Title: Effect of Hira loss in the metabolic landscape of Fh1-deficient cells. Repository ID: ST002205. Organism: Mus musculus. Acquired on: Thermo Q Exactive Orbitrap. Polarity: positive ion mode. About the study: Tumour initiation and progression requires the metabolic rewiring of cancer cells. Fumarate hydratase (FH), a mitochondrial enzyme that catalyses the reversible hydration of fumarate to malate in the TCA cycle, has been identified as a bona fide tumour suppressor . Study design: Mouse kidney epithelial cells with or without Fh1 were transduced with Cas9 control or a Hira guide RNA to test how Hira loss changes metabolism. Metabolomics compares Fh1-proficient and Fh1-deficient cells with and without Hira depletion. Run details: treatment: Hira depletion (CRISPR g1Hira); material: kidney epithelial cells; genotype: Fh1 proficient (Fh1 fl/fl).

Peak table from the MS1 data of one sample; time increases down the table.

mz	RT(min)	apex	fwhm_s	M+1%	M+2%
90.091	0.20	1.9e6	19	-	-
146.165	0.34	2.0e6	61	-	-
212.081	0.34	4.8e5	34	-	-
461.138	0.40	4.0e5	62	-	-
446.167	0.54	5.6e5	62	-	-
90.091	0.56	1.7e6	11	-	-
90.091	0.73	1.8e6	9	-	-
146.980	0.75	8.8e5	33	-	-
656.252	0.75	7.7e5	64	27	-
79.021	0.77	2.4e6	13	-	-
88.076	0.77	1.6e6	31	-	-
74.097	0.89	2.5e6	4	-	-
98.983	0.91	3.0e5	7	-	-
79.021	0.93	1.9e6	11	-	-
236.073	1.01	2.7e5	59	-	-
291.101	1.03	3.9e5	12	-	-
90.091	1.07	1.5e6	8	-	-
212.087	1.07	1.1e6	40	-	-
315.158	1.09	1.1e6	54	13	-
405.199	1.11	5.2e5	62	-	-
212.109	1.13	4.5e5	12	-	-
212.078	1.15	2.6e5	19	-	-
423.182	1.17	2.5e6	65	17	10
90.091	1.18	1.7e6	12	-	-
88.076	1.18	1.5e6	25	-	-
244.118	1.18	2.9e5	69	-	-
275.103	1.18	2.7e5	71	-	-
212.117	1.18	2.6e5	5	-	-
486.280	1.20	2.4e5	27	-	-
520.354	1.24	6.1e5	6	-	-
878.573	1.26	4.8e5	6	-	-
788.539	1.26	4.4e5	5	-	-
576.377	1.26	2.5e5	6	-	-
422.326	1.28	2.4e6	12	36	-
504.320	1.28	1.4e6	9	19	-
464.373	1.28	1.3e6	13	-	-
494.347	1.28	1.2e6	9	27	-
492.323	1.28	9.7e5	6	21	-
488.325	1.28	8.0e5	8	-	-
631.413	1.28	7.2e5	10	-	-
413.266	1.28	7.0e5	7	-	-
719.465	1.28	6.9e5	9	83	-
675.438	1.28	6.3e5	9	94	-
548.346	1.28	6.0e5	9	-	-
502.316	1.28	5.6e5	9	-	-
74.939	1.28	5.5e5	6	-	-
532.351	1.28	5.5e5	7	-	-
690.457	1.28	5.2e5	7	-	-
672.446	1.28	5.1e5	6	52	-
81.169	1.28	3.9e5	9	-	-
636.397	1.28	3.6e5	7	-	-
561.389	1.28	3.6e5	10	-	-
762.527	1.28	3.4e5	7	-	-
592.372	1.28	3.3e5	7	-	-
587.387	1.28	3.0e5	7	-	-
109.084	1.28	2.9e5	5	-	-
680.422	1.28	2.6e5	5	-	-
460.414	1.28	2.4e5	5	-	-
460.293	1.30	1.5e6	9	-	-
391.263	1.30	1.3e6	10	-	-
261.148	1.30	9.4e5	13	-	-
449.337	1.30	7.0e5	10	-	-
856.583	1.30	5.1e5	10	-	-
854.570	1.30	4.9e5	9	-	-
149.017	1.30	4.8e5	14	-	-
339.289	1.30	4.4e5	9	-	-
98.070	1.30	4.3e5	9	-	-
807.517	1.30	4.1e5	6	-	-
478.351	1.30	3.9e5	9	-	-
738.505	1.30	3.7e5	9	-	-
714.506	1.30	2.4e5	5	-	-
389.253	1.30	2.4e5	9	-	-
618.399	1.32	1.8e6	10	36	-
798.588	1.32	1.7e6	10	52	-
121.028	1.32	1.5e6	9	-	-
482.405	1.32	9.1e5	10	-	-
697.452	1.32	8.7e5	7	60	-
630.478	1.32	8.5e5	10	34	-
416.267	1.32	7.4e5	8	-	-
660.488	1.32	7.4e5	10	-	-
741.478	1.32	7.2e5	9	68	-
830.568	1.32	6.1e5	14	-	-
785.504	1.32	6.0e5	8	-	-
763.491	1.32	5.1e5	9	92	-
722.506	1.32	4.9e5	7	-	-
680.480	1.32	4.8e5	10	-	-
646.473	1.32	4.3e5	6	-	-
690.503	1.32	3.8e5	10	-	-
491.348	1.32	3.7e5	10	-	-
502.373	1.34	2.7e6	10	29	-
794.603	1.34	2.6e6	15	60	26
702.506	1.34	2.4e6	10	-	-
546.400	1.34	2.2e6	12	30	-
804.553	1.34	2.0e6	12	46	-
778.537	1.34	2.0e6	12	50	-
424.363	1.34	1.9e6	12	38	-
97.819	1.34	1.7e6	14	-	-
468.389	1.34	1.7e6	12	34	-
167.034	1.34	1.6e6	14	-	-
512.415	1.34	1.5e6	10	32	-
590.426	1.34	1.4e6	12	40	-
572.436	1.34	1.3e6	10	34	-
113.132	1.34	1.2e6	10	-	-
616.462	1.34	1.0e6	10	31	-
653.426	1.34	1.0e6	9	46	-
716.521	1.34	9.9e5	13	54	-
768.551	1.34	8.5e5	13	59	-
71.085	1.34	8.5e5	15	-	-
766.534	1.34	8.1e5	10	53	-
452.394	1.34	7.2e5	12	-	-
764.556	1.34	7.1e5	9	47	-
644.494	1.34	6.9e5	8	-	-
674.505	1.34	6.5e5	12	25	-
496.421	1.34	6.4e5	13	-	-
794.567	1.34	6.3e5	10	44	-
600.468	1.34	6.2e5	10	-	-
820.618	1.34	5.7e5	8	-	-
570.457	1.34	5.5e5	9	-	-
602.446	1.34	5.5e5	9	-	-
688.523	1.34	5.2e5	10	-	-
678.476	1.34	5.1e5	10	-	-
740.521	1.34	5.0e5	13	-	-
407.279	1.34	4.6e5	7	-	-
764.521	1.34	4.5e5	7	-	-
714.542	1.34	4.3e5	14	-	-
609.902	1.34	3.7e5	7	-	-
89.618	1.34	2.6e5	7	-	-
86.727	1.34	2.4e5	7	-	-
766.572	1.36	2.7e6	14	41	-
792.586	1.36	2.6e6	12	66	-
414.321	1.36	2.4e6	12	24	-
834.598	1.36	2.3e6	15	54	-
440.358	1.36	2.1e6	9	-	-
678.505	1.36	2.0e6	12	42	-
528.410	1.36	1.6e6	10	35	-
498.400	1.36	1.4e6	10	-	-
542.426	1.36	1.4e6	10	26	-
586.452	1.36	1.2e6	9	33	-
556.441	1.36	1.1e6	10	41	-
634.452	1.36	1.0e6	10	-	-
470.368	1.36	1.0e6	8	-	-
382.316	1.36	1.0e6	12	-	-
366.321	1.36	9.6e5	10	-	-
514.394	1.36	9.4e5	9	-	-
336.310	1.36	8.5e5	14	-	-
71.084	1.36	8.1e5	13	-	-
676.492	1.36	7.9e5	8	48	-
558.421	1.36	7.7e5	10	-	-
438.378	1.36	7.6e5	14	-	-
743.576	1.36	7.5e5	14	-	-
750.540	1.36	7.2e5	13	62	-
752.519	1.36	7.1e5	13	-	-
818.600	1.36	6.1e5	13	-	-
742.536	1.36	5.8e5	10	49	-
650.438	1.36	5.4e5	13	-	-
86.951	1.36	5.4e5	13	-	-
596.398	1.36	4.6e5	8	-	-
776.577	1.36	4.6e5	8	-	-
267.172	1.36	4.2e5	9	-	-
359.164	1.38	2.7e6	8	26	-
746.567	1.38	2.7e6	14	45	-
772.583	1.38	2.0e6	14	42	19
380.337	1.38	1.9e6	12	21	-
690.542	1.38	1.9e6	13	-	-
84.284	1.38	1.6e6	14	-	-
484.384	1.38	1.6e6	10	38	-
410.347	1.38	1.5e6	10	28	-
454.373	1.38	1.4e6	10	-	-
356.243	1.38	1.4e6	6	-	-
81.170	1.38	1.1e6	12	-	-
426.342	1.38	9.6e5	9	-	-
184.073	1.38	9.2e5	35	-	-
107.049	1.38	8.9e5	5	-	-
740.557	1.38	8.1e5	12	-	-
84.396	1.38	6.7e5	14	-	-
78.279	1.38	6.4e5	12	-	-
526.431	1.38	6.1e5	9	-	-
364.342	1.38	5.0e5	12	-	-
363.310	1.38	4.9e5	12	-	-
81.281	1.38	4.2e5	12	-	-
432.368	1.38	4.1e5	12	-	-
773.621	1.38	3.6e5	7	-	-
84.283	1.38	3.5e5	12	-	-
189.640	1.38	3.4e5	10	-	-
84.060	1.38	3.3e5	8	-	-
718.536	1.40	2.9e6	14	46	17
744.552	1.40	2.7e6	14	42	-
81.394	1.40	2.1e6	13	-	-
746.603	1.40	1.9e6	16	42	-
396.332	1.40	1.8e6	8	31	-
277.180	1.40	1.5e6	13	-	-
352.305	1.40	1.3e6	10	-	-
672.408	1.40	1.2e6	10	61	-
675.543	1.40	1.2e6	13	-	-
417.357	1.40	1.2e6	12	-	-
703.510	1.40	1.0e6	10	-	-
376.190	1.40	9.5e5	10	-	-
694.420	1.40	8.9e5	10	77	-
770.567	1.40	8.9e5	13	46	-
790.571	1.40	8.6e5	12	52	-
370.331	1.40	8.5e5	12	-	-
392.185	1.40	8.2e5	8	-	-
716.434	1.40	7.3e5	10	72	-
246.152	1.40	7.3e5	7	-	-
796.582	1.40	6.9e5	15	-	-
293.175	1.40	6.7e5	7	-	-
394.352	1.40	6.3e5	14	-	-
81.393	1.40	5.5e5	14	-	-
752.555	1.40	5.5e5	13	-	-
738.567	1.40	5.4e5	12	-	-
368.316	1.40	5.2e5	9	-	-
322.295	1.40	4.7e5	8	-	-
335.279	1.40	4.3e5	7	-	-
89.842	1.40	4.0e5	9	-	-
295.190	1.40	3.8e5	5	-	-
87.175	1.40	3.0e5	9	-	-
163.111	1.42	2.0e6	12	-	-
742.573	1.42	1.9e6	14	-	-
379.247	1.42	1.8e6	10	23	-
103.570	1.42	1.8e6	10	-	-
628.382	1.42	1.3e6	12	50	-
430.280	1.42	1.3e6	9	37	-
343.169	1.42	1.2e6	15	30	-
650.395	1.42	1.1e6	13	86	-
562.343	1.42	1.1e6	12	64	-
540.330	1.42	1.1e6	10	73	-
817.524	1.42	1.1e6	9	-	-
370.295	1.42	1.1e6	14	-	-
446.274	1.42	1.1e6	9	-	-
517.262	1.42	9.7e5	12	-	-
149.059	1.42	8.2e5	12	-	-
419.373	1.42	8.2e5	10	-	-
81.505	1.42	8.0e5	13	-	-
689.558	1.42	6.4e5	10	-	-
312.217	1.42	6.1e5	6	-	-
99.313	1.42	5.0e5	9	-	-
85.297	1.42	5.0e5	9	-	-
316.284	1.42	4.9e5	9	-	-
724.526	1.42	4.9e5	10	-	-
183.136	1.42	4.2e5	10	-	-
103.820	1.42	4.2e5	6	-	-
87.399	1.42	3.5e5	13	-	-
184.067	1.42	2.9e5	8	-	-
395.242	1.44	2.6e6	10	34	-
428.300	1.44	2.6e6	10	26	-
584.356	1.44	1.5e6	9	79	-
606.369	1.44	1.4e6	12	62	-
429.248	1.44	1.2e6	8	-	-
406.352	1.44	1.2e6	13	-	-
439.284	1.44	1.1e6	14	-	-
736.432	1.44	9.1e5	9	-	-
243.183	1.44	9.0e5	13	-	-
691.545	1.44	8.8e5	12	38	-
107.049	1.44	8.6e5	8	-	-
205.086	1.44	7.1e5	12	-	-
338.290	1.44	6.9e5	8	-	-
550.386	1.44	6.7e5	8	-	-
412.269	1.44	5.4e5	9	-	-
780.457	1.44	5.4e5	8	-	-
84.508	1.44	5.1e5	16	-	-
286.201	1.44	4.2e5	13	-	-
439.338	1.44	4.2e5	9	-	-
98.984	1.44	4.1e5	7	-	-
205.122	1.44	4.0e5	10	-	-
281.174	1.44	3.6e5	8	-	-
465.377	1.44	3.4e5	13	-	-
259.169	1.46	2.8e6	10	18	-
255.159	1.46	2.2e6	6	-	-
272.185	1.46	2.2e6	7	-	-
692.405	1.46	1.4e6	9	-	-
608.385	1.46	9.3e5	6	-	-
413.253	1.46	8.2e5	8	-	-
500.321	1.46	8.0e5	15	-	-
377.233	1.46	6.6e5	10	-	-
235.190	1.46	6.2e5	6	-	-
568.339	1.46	5.8e5	8	-	-
546.355	1.46	5.6e5	9	-	-
300.216	1.46	5.5e5	7	-	-
438.298	1.46	5.2e5	7	-	-
344.315	1.46	5.0e5	12	-	-
676.546	1.46	4.6e5	10	-	-
421.259	1.46	4.6e5	7	-	-
308.279	1.46	4.5e5	8	-	-
415.318	1.46	4.3e5	8	-	-
231.159	1.46	4.3e5	6	-	-
205.143	1.46	4.2e5	13	-	-
273.185	1.46	4.1e5	9	-	-
411.237	1.46	4.1e5	7	-	-
417.335	1.46	3.9e5	10	-	-
502.292	1.46	3.6e5	6	-	-
213.148	1.46	2.7e5	6	-	-
239.128	1.47	2.7e6	9	13	-
163.075	1.47	2.6e6	8	-	-
315.174	1.47	2.3e6	21	-	-
329.153	1.47	2.3e6	13	34	-
604.353	1.47	2.2e6	8	41	-
648.379	1.47	1.9e6	8	40	-
288.253	1.47	1.6e6	10	-	-
155.047	1.47	1.5e6	6	-	-
235.154	1.47	1.4e6	8	-	-
520.332	1.47	1.3e6	7	25	-
228.196	1.47	1.3e6	9	-	-
564.358	1.47	1.1e6	7	-	-
413.323	1.47	1.0e6	17	-	-
249.185	1.47	8.3e5	12	-	-
544.339	1.47	7.9e5	8	-	-
482.324	1.47	7.8e5	9	-	-
101.060	1.47	7.6e5	6	-	-
252.180	1.47	7.5e5	5	-	-
98.984	1.47	7.5e5	9	-	-
140.011	1.47	7.1e5	6	-	-
435.214	1.47	6.9e5	10	-	-
772.619	1.47	6.7e5	16	-	-
118.065	1.47	6.5e5	22	-	-
570.355	1.47	6.0e5	9	-	-
399.247	1.47	5.8e5	10	-	-
466.329	1.47	5.5e5	10	-	-
346.222	1.47	5.1e5	5	-	-
346.187	1.47	5.0e5	13	-	-
325.158	1.47	4.8e5	18	-	-
285.221	1.47	4.1e5	6	-	-
209.096	1.47	4.0e5	12	-	-
315.137	1.47	3.9e5	14	-	-
426.357	1.47	3.6e5	6	-	-
327.137	1.47	3.3e5	6	-	-
244.227	1.47	3.3e5	9	-	-
494.324	1.49	2.5e6	8	23	-
560.327	1.49	2.4e6	7	26	-
224.185	1.49	1.8e6	7	-	-
476.306	1.49	1.6e6	8	-	-
508.376	1.49	8.7e5	9	-	-
518.318	1.49	7.5e5	14	-	-
510.355	1.49	6.7e5	6	-	-
427.389	1.49	6.7e5	10	-	-
131.107	1.49	5.3e5	5	-	-
400.341	1.49	5.2e5	6	-	-
480.308	1.49	5.1e5	6	-	-
211.133	1.49	4.1e5	7	-	-
73.065	1.49	4.1e5	6	-	-
324.216	1.49	3.1e5	8	-	-
237.148	1.49	2.8e5	6	-	-
432.280	1.51	2.5e6	6	-	-
192.138	1.51	2.3e6	9	-	-
516.301	1.51	2.3e6	7	23	-
399.358	1.51	1.0e6	9	-	-
204.105	1.51	9.2e5	6	-	-
480.345	1.51	8.1e5	8	-	-
158.154	1.51	7.9e5	13	-	-
365.206	1.51	6.3e5	80	-	-
200.164	1.51	5.2e5	7	-	-
230.139	1.51	4.4e5	9	-	-
123.117	1.51	3.6e5	10	-	-
193.133	1.51	3.1e5	15	-	-
244.190	1.53	2.3e6	5	-	-
472.275	1.53	1.7e6	7	-	-
226.180	1.53	1.7e6	6	-	-
482.360	1.53	1.5e6	9	24	-
163.133	1.53	1.5e6	8	-	-
345.184	1.53	1.4e6	20	-	-
153.091	1.53	1.2e6	8	-	-
468.308	1.53	1.0e6	7	-	-
362.326	1.53	9.8e5	10	-	-
171.101	1.53	7.8e5	10	-	-
398.341	1.53	6.1e5	21	-	-
191.128	1.53	5.3e5	6	-	-
386.253	1.53	5.0e5	5	-	-
167.107	1.53	4.7e5	12	-	-
193.101	1.53	3.9e5	6	-	-
434.339	1.53	3.8e5	6	-	-
123.080	1.53	2.9e5	8	-	-
353.206	1.53	2.6e5	5	-	-
179.128	1.55	2.7e6	5	-	-
172.133	1.55	2.1e6	6	-	-
240.232	1.55	1.6e6	5	-	-
428.249	1.55	1.3e6	3	-	-
210.170	1.55	9.7e5	5	-	-
384.221	1.55	8.2e5	12	-	-
145.133	1.55	8.0e5	6	-	-
117.091	1.55	7.2e5	7	-	-
213.112	1.55	5.8e5	9	-	-
155.107	1.55	5.8e5	10	-	-
186.149	1.55	5.5e5	8	-	-
258.279	1.55	4.3e5	8	-	-
411.358	1.55	4.2e5	5	-	-
227.127	1.55	4.2e5	7	-	-
239.139	1.57	2.8e6	5	-	-
505.221	1.57	2.0e6	5	-	-
348.310	1.57	1.1e6	14	-	-
183.101	1.57	1.1e6	7	-	-
313.175	1.57	9.4e5	6	-	-
288.144	1.57	7.5e5	13	-	-
231.124	1.57	6.8e5	7	-	-
262.143	1.57	6.8e5	18	-	-
184.133	1.57	6.7e5	5	-	-
180.102	1.57	5.3e5	12	-	-
173.117	1.57	5.1e5	6	-	-
216.123	1.57	4.4e5	14	-	-
169.086	1.57	4.2e5	8	-	-
201.112	1.57	4.1e5	5	-	-
260.149	1.57	4.0e5	7	-	-
